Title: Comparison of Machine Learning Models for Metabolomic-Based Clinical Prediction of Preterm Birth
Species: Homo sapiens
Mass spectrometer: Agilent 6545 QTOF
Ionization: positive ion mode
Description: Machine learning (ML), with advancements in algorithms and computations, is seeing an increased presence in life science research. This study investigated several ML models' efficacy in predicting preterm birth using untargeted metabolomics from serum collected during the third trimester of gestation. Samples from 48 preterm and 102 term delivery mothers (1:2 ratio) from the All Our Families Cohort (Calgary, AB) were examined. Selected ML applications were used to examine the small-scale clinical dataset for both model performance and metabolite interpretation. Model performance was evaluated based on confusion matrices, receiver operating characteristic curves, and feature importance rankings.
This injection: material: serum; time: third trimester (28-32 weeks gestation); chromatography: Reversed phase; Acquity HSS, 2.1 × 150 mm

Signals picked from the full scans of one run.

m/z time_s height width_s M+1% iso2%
284.116 536 6.1e2 5 - -
243.941 536 6.0e2 3 - -
294.205 536 5.1e2 4 - -
226.951 537 2.5e3 2 - -
299.080 537 2.3e3 5 14 -
271.086 537 1.9e3 4 - -
238.110 537 1.7e3 3 - -
197.084 537 1.5e3 4 - -
203.102 537 1.4e3 3 - -
353.132 537 1.1e3 2 - -
341.156 537 1.1e3 5 - -
244.128 537 9.9e2 5 - -
243.090 537 8.3e2 3 - -
267.155 537 7.5e2 5 - -
396.240 537 7.2e2 3 - -
257.116 537 6.8e2 5 - -
265.072 537 6.2e2 2 - -
644.902 537 6.1e2 10 - -
285.147 537 5.6e2 4 - -
283.151 537 5.6e2 5 - -
288.921 537 5.4e2 3 - -
247.128 537 5.4e2 3 - -
363.176 537 5.3e2 14 - -
355.213 537 5.1e2 3 - -
331.150 537 3.1e3 3 17 -
90.976 537 1.6e3 2 - -
297.109 537 1.5e3 4 - -
278.208 537 1.4e3 5 24 -
380.254 537 1.0e3 6 35 -
357.202 537 8.0e2 4 - -
299.105 537 7.3e2 3 - -
353.191 537 7.2e2 5 - -
341.132 537 5.5e2 2 - -
327.192 538 1.4e3 6 19 -
447.195 538 1.1e3 3 - -
335.145 538 9.2e2 12 - -
249.182 538 5.6e2 6 - -
607.400 538 2.9e3 11 - -
644.401 538 7.2e2 11 - -
297.145 538 3.6e3 3 16 -
319.149 538 9.9e2 3 - -
465.208 538 7.4e2 6 - -
420.257 538 6.4e2 3 - -
209.190 539 2.8e3 5 17 -
235.166 539 1.4e3 6 - -
191.179 539 1.1e3 4 - -
520.320 539 8.6e2 13 - -
261.145 539 6.2e2 7 - -
439.275 539 5.1e2 8 - -
119.085 540 2.0e3 3 - -
608.403 540 9.4e2 11 - -
281.137 540 9.1e2 3 - -
518.323 540 7.3e2 4 - -
135.080 540 7.1e2 4 - -
247.596 540 7.7e2 4 32 -
846.439 540 7.5e2 2 65 -
274.179 540 5.4e2 3 - -
622.387 540 9.8e2 11 59 -
234.148 541 1.8e3 4 - -
227.082 541 1.6e3 4 - -
490.289 541 3.0e3 4 24 -
253.631 541 2.1e3 5 28 -
498.307 541 1.3e3 13 - -
600.374 541 1.0e3 12 31 -
285.203 541 7.0e2 4 - -
807.421 541 6.2e2 4 - -
295.188 541 5.1e2 17 - -
600.876 542 5.6e2 13 56 -
805.411 542 3.9e3 3 41 -
563.375 542 3.6e3 11 28 9
393.221 542 2.1e3 5 20 -
569.327 542 9.9e2 4 31 -
369.226 543 2.4e3 4 24 -
204.090 543 5.5e2 3 - -
186.185 543 3.0e3 4 11 -
331.150 543 1.2e3 4 - -
224.603 543 1.1e3 4 - -
476.796 543 8.0e2 12 - -
414.283 543 6.8e2 4 - -
498.809 543 6.1e2 13 - -
287.160 543 5.4e2 6 - -
473.816 544 5.6e2 13 48 -
212.200 544 1.1e3 3 - -
239.161 544 7.9e2 4 - -
247.166 545 2.1e3 4 14 -
476.294 545 1.8e3 12 - -
121.089 545 1.6e3 5 - -
224.143 545 1.1e3 4 - -
134.096 545 5.4e2 5 - -
122.096 546 2.0e3 7 - -
198.185 546 1.1e3 4 - -
220.167 546 5.7e2 4 - -
454.281 546 2.0e3 12 17 -
279.192 546 1.1e3 9 - -
578.361 546 9.4e2 13 63 -
335.182 546 8.3e2 5 - -
269.077 547 1.2e3 4 - -
409.182 547 6.1e2 9 - -
451.803 547 6.0e2 13 - -
335.217 547 5.3e2 14 - -
